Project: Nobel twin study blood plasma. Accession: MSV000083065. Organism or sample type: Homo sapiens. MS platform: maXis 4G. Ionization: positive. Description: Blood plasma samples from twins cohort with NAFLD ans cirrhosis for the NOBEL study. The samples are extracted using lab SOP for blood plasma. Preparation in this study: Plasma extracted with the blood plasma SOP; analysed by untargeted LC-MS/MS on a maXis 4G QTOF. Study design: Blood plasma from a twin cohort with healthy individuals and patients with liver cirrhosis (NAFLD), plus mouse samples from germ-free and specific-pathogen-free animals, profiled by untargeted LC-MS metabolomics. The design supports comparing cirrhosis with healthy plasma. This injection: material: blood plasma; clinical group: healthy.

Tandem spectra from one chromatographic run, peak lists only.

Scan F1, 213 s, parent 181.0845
181.081 100
165.084 8
163.143 17
163.063 5
160.988 15
159.970 75
148.977 13
141.962 12
139.961 5
129.958 20
123.043 14
115.977 13
99.010 13
96.043 21

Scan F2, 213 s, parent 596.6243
591.284 5
540.919 4
540.595 28
540.261 36
540.068 5
539.924 100
539.587 73
534.919 4
519.497 4
492.229 13
490.555 4
464.232 4
443.208 6
434.069 5
421.191 5
416.208 6
400.196 7
393.182 6
383.187 8
382.185 5
367.173 6
350.148 7
312.160 4
299.141 4
295.126 5
287.086 5
273.132 8
263.141 15
214.091 10
213.090 12
181.112 5
155.084 9
143.120 23
127.087 7
115.092 4
110.071 20

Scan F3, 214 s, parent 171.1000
171.101 100
169.087 11
157.071 16
154.128 14
152.938 14
152.075 9
144.002 13
142.967 12
142.930 8
137.980 14
130.010 9
129.935 11
127.077 15
126.966 9
125.970 13
125.099 12
119.014 17
98.062 10

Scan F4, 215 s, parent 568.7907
543.316 21
542.310 21
542.286 16
540.587 14
540.247 42
539.925 100
539.591 24
539.223 14
514.326 18
492.936 32
488.566 15
485.267 13
391.744 13
365.803 14
361.734 12
341.997 14
335.191 16
328.194 14
324.140 17
320.180 13
314.702 28
314.199 52
312.155 17
305.147 16
263.138 54
237.123 13
229.926 13
227.111 28
208.113 16
187.072 14
173.110 15
164.086 13
140.074 15
127.088 29
110.070 23
86.101 24

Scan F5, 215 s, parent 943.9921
943.997 100
941.505 7
914.900 10
898.420 6
880.532 10
863.287 6
809.955 6
804.300 10
776.961 6
776.586 6
763.892 7
754.400 6
753.011 7
681.879 8
670.804 7
588.055 7
525.102 7
485.484 9
450.860 6
444.845 6
409.829 10
409.232 6
402.912 7
387.122 6
364.864 6
342.885 6
325.112 6
286.141 6
259.165 6
246.935 11
233.067 8
195.102 6
178.911 6
176.046 6
83.021 7
82.948 6

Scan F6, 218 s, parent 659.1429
655.734 57
655.533 63
638.296 52
630.452 66
601.255 70
595.341 55
591.962 52
533.754 67
510.325 52
502.846 54
440.251 51
438.731 60
429.222 51
428.168 54
379.215 55
363.278 51
357.217 55
345.970 54
332.825 57
325.146 54
324.664 52
317.116 54
306.951 52
305.017 55
289.958 60
289.014 64
254.944 76
247.159 55
229.117 57
211.149 60
209.121 51
194.123 57
145.046 54
129.101 67
110.073 100
86.097 58

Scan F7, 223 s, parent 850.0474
850.059 16
839.587 8
815.924 5
808.987 21
808.004 100
784.655 5
675.981 6
608.192 5
588.837 4
580.012 6
564.985 5
563.978 4
550.875 5
546.025 5
507.715 5
501.069 6
456.937 4
453.955 7
451.941 6
441.148 6
431.947 11
408.806 4
396.921 5
356.932 5
318.830 5
317.940 7
281.133 4
274.818 5
254.912 4
243.944 4
227.923 6
225.929 5
210.914 5
198.093 5
134.922 4
95.084 6

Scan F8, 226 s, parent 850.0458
850.040 19
810.001 7
809.094 6
808.996 18
808.106 5
808.004 100
745.020 8
742.837 7
719.455 6
703.902 7
697.000 6
675.994 10
663.025 6
647.249 5
635.959 5
556.974 6
501.000 6
486.965 5
484.797 5
430.949 7
428.188 6
417.990 5
389.005 6
359.949 11
340.848 6
331.112 6
327.982 6
319.934 9
308.977 6
289.974 5
245.931 6
245.042 5
233.081 7
225.930 7
164.957 7
112.085 6

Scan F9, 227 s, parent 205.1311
205.135 100
196.117 5
187.100 5
183.013 3
182.110 2
181.019 3
178.121 16
170.999 6
169.091 5
163.115 3
163.075 11
163.000 4
157.984 3
145.068 4
144.992 3
127.093 7
123.077 6
100.993 4
89.045 6

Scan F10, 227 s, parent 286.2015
286.204 100
284.685 7
265.083 3
263.039 5
261.902 4
253.056 5
252.985 7
245.006 8
243.269 2
243.108 7
242.982 3
234.074 5
229.152 6
228.122 4
227.126 6
225.121 6
214.988 5
214.962 3
210.978 3
207.980 7
207.006 7
202.105 5
193.159 5
189.079 4
183.153 6
174.967 10
169.169 4
160.986 6
131.998 3
116.986 7
99.986 6
94.070 6
85.027 43
81.071 8

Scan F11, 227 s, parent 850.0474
850.048 18
820.274 7
810.012 8
809.004 19
808.004 100
793.102 8
752.082 6
736.835 9
712.746 7
694.013 6
677.202 9
675.985 19
669.517 7
655.983 6
643.435 8
640.772 7
624.782 6
600.767 8
591.343 7
545.258 6
532.887 9
501.872 6
453.955 8
432.935 9
378.086 7
366.824 7
337.108 6
320.976 6
286.133 6
278.898 7
246.920 10
195.956 8
180.065 8
168.973 6
167.082 6
138.056 7

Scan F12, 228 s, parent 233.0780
233.077 100
224.040 10
214.120 7
209.033 6
206.979 6
198.984 7
195.084 5
187.966 9
177.069 5
174.090 6
172.067 6
157.990 4
142.998 7
142.017 9
125.987 10
108.047 5
84.959 8
81.071 6

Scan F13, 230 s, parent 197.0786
197.077 100
185.949 8
177.123 4
176.902 7
173.021 5
165.102 6
157.058 9
144.969 4
136.959 9
131.954 6
126.987 3
123.078 8
113.981 7
113.940 4
99.047 11
98.957 8
97.968 7
93.074 10
92.002 8
84.958 8
79.052 8

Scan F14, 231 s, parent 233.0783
233.080 100
227.989 14
209.071 10
206.150 20
167.001 14
163.030 22
160.091 11
158.999 17
157.122 12
146.997 13
145.016 16
140.998 16
125.985 5
101.054 12
99.080 15
84.959 45
76.971 10

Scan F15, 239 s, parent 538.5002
525.491 12
512.244 15
510.003 21
507.994 18
507.497 100
498.990 29
498.489 96
471.917 12
467.950 12
429.074 12
399.013 16
397.840 12
367.022 13
363.405 13
338.844 11
338.006 14
337.200 19
331.353 13
327.131 12
316.966 12
303.112 11
299.915 18
292.941 16
287.872 16
263.894 12
262.913 12
259.942 12
247.937 20
224.940 18
207.032 13
197.088 18
190.075 15
172.944 11
155.043 12
103.013 14
86.095 12

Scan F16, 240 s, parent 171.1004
171.101 100
168.080 16
166.075 10
159.008 11
158.082 12
157.911 7
155.030 6
153.091 5
150.968 9
150.158 4
150.013 4
145.049 12
139.018 11
131.929 13
130.967 10
130.008 16
128.953 8
125.098 10
124.118 8
124.090 12
111.083 29
106.960 4
100.987 7
98.992 3
97.067 8
97.056 8
95.052 10
93.062 9
88.949 8
86.974 11
84.962 8

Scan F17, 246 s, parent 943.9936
943.992 100
914.022 6
905.541 8
889.225 6
888.783 5
883.183 5
834.850 10
784.983 7
779.820 8
771.963 9
767.461 5
761.263 9
758.105 5
741.678 6
733.211 8
727.472 5
678.791 6
611.942 6
590.057 6
572.997 7
530.002 5
502.981 5
479.030 5
434.868 6
412.941 5
401.088 6
387.072 5
342.157 5
333.165 6
278.877 6
277.099 5
259.111 6
241.916 6
218.086 5
212.031 7
129.108 5

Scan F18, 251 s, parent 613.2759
613.278 100
563.285 15
560.242 19
543.794 15
498.715 16
498.435 14
478.205 16
449.954 13
448.688 15
448.193 16
430.176 23
414.705 12
413.702 11
413.208 19
394.130 19
377.953 14
376.178 15
375.168 12
364.679 16
355.912 15
354.987 13
351.005 12
348.135 13
331.028 19
322.120 16
280.141 12
242.937 18
239.107 15
231.099 17
230.037 13
195.097 12
184.072 14
171.102 12
144.975 15
116.073 14
87.099 13

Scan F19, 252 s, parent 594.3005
592.327 8
592.160 8
563.287 10
540.279 10
535.295 7
524.683 7
501.378 9
494.712 8
465.224 12
464.207 10
461.862 6
459.878 7
450.984 6
449.164 9
432.056 7
427.005 7
418.202 7
395.227 17
381.220 6
375.055 8
367.236 8
333.986 6
331.680 6
321.169 6
310.140 14
237.155 7
232.104 7
231.098 100
225.114 13
195.112 7
187.106 6
185.100 7
162.017 8
155.082 8
86.097 11
84.960 10

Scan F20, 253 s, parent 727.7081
727.708 100
726.013 12
659.334 8
646.431 8
642.216 8
633.094 8
608.941 8
584.022 8
564.554 10
530.030 10
529.015 9
511.012 10
444.922 9
424.086 7
422.950 8
414.811 8
402.185 13
380.926 9
371.149 12
341.190 10
284.990 9
256.969 7
254.049 9
248.070 7
226.112 12
218.151 7
215.099 11
187.109 43
181.132 7
142.087 15
120.083 9
102.056 7
98.026 7
88.031 9
87.054 10
84.079 7

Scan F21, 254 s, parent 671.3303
655.288 8
621.284 9
540.925 17
540.612 12
540.262 71
540.010 9
539.920 66
539.766 8
539.586 100
528.535 9
488.902 8
488.567 15
447.202 10
409.211 13
402.198 8
400.206 8
399.491 8
395.228 37
375.009 8
367.234 75
364.182 8
363.708 9
332.136 16
322.152 13
310.141 12
284.132 8
263.139 27
236.064 8
219.133 8
213.087 25
185.090 10
166.090 8
155.083 9
127.086 13
110.070 41
86.096 50

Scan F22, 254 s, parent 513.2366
513.233 99
508.732 43
505.480 15
501.987 18
494.194 14
476.976 14
476.463 20
474.684 17
456.670 26
448.699 22
439.531 25
413.206 20
413.078 15
412.705 55
411.849 19
408.458 14
399.700 14
398.701 29
387.189 17
349.147 14
344.114 15
339.930 16
335.216 20
315.056 14
303.193 15
299.216 25
266.188 15
263.142 100
260.154 14
253.195 14
220.087 14
164.081 16
136.075 26
110.071 82
86.087 16
83.062 14

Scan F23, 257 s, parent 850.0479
850.040 21
847.398 4
809.002 18
808.005 100
807.934 7
699.956 4
675.965 5
655.977 4
635.957 6
587.468 5
576.805 6
563.963 4
545.007 5
517.209 5
434.370 5
431.946 5
425.299 6
359.948 4
320.917 6
199.088 4
179.156 4
155.984 4
126.033 4

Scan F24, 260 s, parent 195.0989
195.096 100
179.036 26
178.966 19
177.130 29
171.070 31
171.009 20
170.940 24
155.975 20
155.028 21
154.075 24
153.000 24
136.050 18
135.044 69
134.963 17
129.977 14
123.039 20
118.922 32
116.983 24
108.036 26
104.008 23
98.988 16
98.956 21
96.051 19
91.965 21
84.960 20

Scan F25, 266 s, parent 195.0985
172.972 49
171.962 47
170.988 44
166.952 29
154.995 55
150.009 28
146.950 14
141.969 31
138.096 54
138.071 33
135.116 40
135.046 100
135.024 53
95.049 45

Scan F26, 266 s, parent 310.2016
310.205 100
300.357 15
296.951 14
273.104 19
269.031 11
253.122 15
252.140 10
251.135 35
248.809 10
247.080 11
244.998 17
237.112 19
225.115 17
217.102 13
216.127 18
215.140 11
197.075 20
181.081 12
180.950 13
177.005 12
176.116 21
169.035 13
159.116 15
158.997 14
158.919 19
154.054 13
144.101 16
137.963 10
136.040 15
123.118 16
122.096 32
121.070 20
119.049 16
115.053 18
99.042 18
85.020 14

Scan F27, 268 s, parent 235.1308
235.130 100
222.935 8
215.952 14
212.951 11
210.991 12
208.933 9
195.100 10
180.911 12
168.999 14
163.003 12
162.051 9
158.102 13
152.974 12
149.010 9
147.078 16
143.095 4
138.125 10
125.033 10
123.044 13
118.941 10
100.992 15
99.988 11
99.082 11

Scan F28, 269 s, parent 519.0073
519.001 22
508.001 28
507.501 86
503.166 15
498.989 40
498.499 100
495.841 15
494.199 17
480.988 13
480.492 17
476.329 13
475.054 14
462.963 19
460.820 24
438.874 19
436.011 14
432.026 14
429.453 14
404.912 15
393.303 14
388.052 14
368.990 19
361.942 13
352.938 14
351.030 16
349.014 14
314.033 13
313.169 17
291.074 17
273.121 14
251.007 17
242.990 13
175.025 14
162.919 13
123.036 13
99.980 16

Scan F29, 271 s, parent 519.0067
519.004 12
516.502 17
512.840 10
508.505 12
498.703 13
498.493 100
498.291 12
480.200 14
475.138 12
461.433 15
451.984 21
443.985 12
440.403 10
436.219 11
430.307 13
424.429 11
396.959 10
392.024 12
360.088 14
353.017 11
302.987 12
292.963 10
279.894 11
275.028 10
274.928 13
268.837 11
239.050 11
225.866 15
218.078 14
175.023 12
165.934 10
151.993 14
144.979 11
131.069 11
127.044 14
121.064 12

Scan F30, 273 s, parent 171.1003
171.100 100
163.972 14
153.093 10
152.974 13
128.952 12
128.054 15
119.043 19
109.106 13
107.958 9
90.903 11
84.956 12
83.085 14

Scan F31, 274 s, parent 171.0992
171.100 100
168.958 11
165.001 14
161.068 15
158.978 18
157.071 28
156.965 15
148.064 15
129.932 6
128.987 20
128.042 13
126.124 8
125.085 12
111.083 12
107.947 8
107.042 13
99.081 12

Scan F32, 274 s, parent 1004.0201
1002.138 8
999.380 6
988.887 6
961.272 9
950.141 6
945.031 6
944.967 12
943.994 100
943.893 10
922.002 6
853.380 6
835.961 5
796.396 6
769.901 6
714.341 5
696.608 6
562.976 5
504.765 6
482.077 6
470.903 6
455.170 5
439.041 5
438.244 5
433.058 7
419.870 7
414.458 8
362.951 6
333.133 5
308.034 6
284.773 5
261.148 7
218.117 5
195.053 6
165.063 7
86.096 11
83.018 10

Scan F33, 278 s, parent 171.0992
171.099 100
162.014 7
160.075 9
157.069 11
153.124 9
153.084 8
152.047 10
151.052 10
149.938 12
148.019 3
137.097 10
134.927 8
131.932 9
129.933 5
127.966 7
116.967 11
115.025 14
110.976 13
88.957 9
84.960 11

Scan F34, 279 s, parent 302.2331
295.902 12
295.116 11
281.262 7
265.126 10
264.092 15
262.965 8
255.052 11
244.166 14
243.154 38
242.099 12
225.000 15
217.077 10
217.029 13
214.855 10
212.948 9
202.960 11
196.900 11
193.123 6
190.875 6
180.955 13
175.006 10
172.989 11
164.983 9
157.015 14
139.007 8
118.993 12
86.034 9
85.027 100
79.054 12

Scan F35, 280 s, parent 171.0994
171.098 100
169.058 35
165.004 17
158.064 18
157.069 17
157.010 12
152.964 13
146.996 21
130.979 9
125.981 5
119.141 15
117.002 4
115.999 16
115.023 17
113.966 13
98.988 16
90.906 21
84.959 11

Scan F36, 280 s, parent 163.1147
163.117 100
152.994 33
149.061 85
148.042 31
145.102 11
127.087 67
111.042 45
103.049 32
101.102 29
95.008 32
75.027 65

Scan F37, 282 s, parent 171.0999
171.101 100
165.024 10
165.007 5
157.067 10
150.971 3
148.069 11
140.976 4
135.120 6
131.926 6
129.937 3
128.987 5
118.996 8
106.960 7
100.992 6
86.004 9
84.959 6
83.086 6

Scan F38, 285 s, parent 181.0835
181.081 100
177.987 16
164.152 17
164.006 8
159.968 29
156.141 12
149.062 24
147.065 25
137.080 17
135.123 22
123.040 16
97.971 11
88.934 12

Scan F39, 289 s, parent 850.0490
850.047 8
847.608 10
809.991 5
808.997 21
808.000 100
806.579 6
749.044 5
739.371 6
607.212 6
593.335 6
586.148 5
583.980 5
577.492 6
543.979 10
451.956 6
357.954 5
328.963 8
324.935 5
269.936 5
266.929 9
260.120 5
255.110 6
248.917 5
246.927 6
245.939 9
241.947 5
236.972 6
234.894 5
225.932 8
212.916 11
211.155 6
183.950 5
181.062 6
167.943 8
167.032 5
133.103 5

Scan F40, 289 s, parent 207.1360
207.134 100
205.097 11
205.067 11
188.022 7
167.010 8
163.128 10
149.009 9
146.995 7
146.107 15
143.041 12
126.999 5
125.979 5
124.006 9
115.999 10
101.955 10
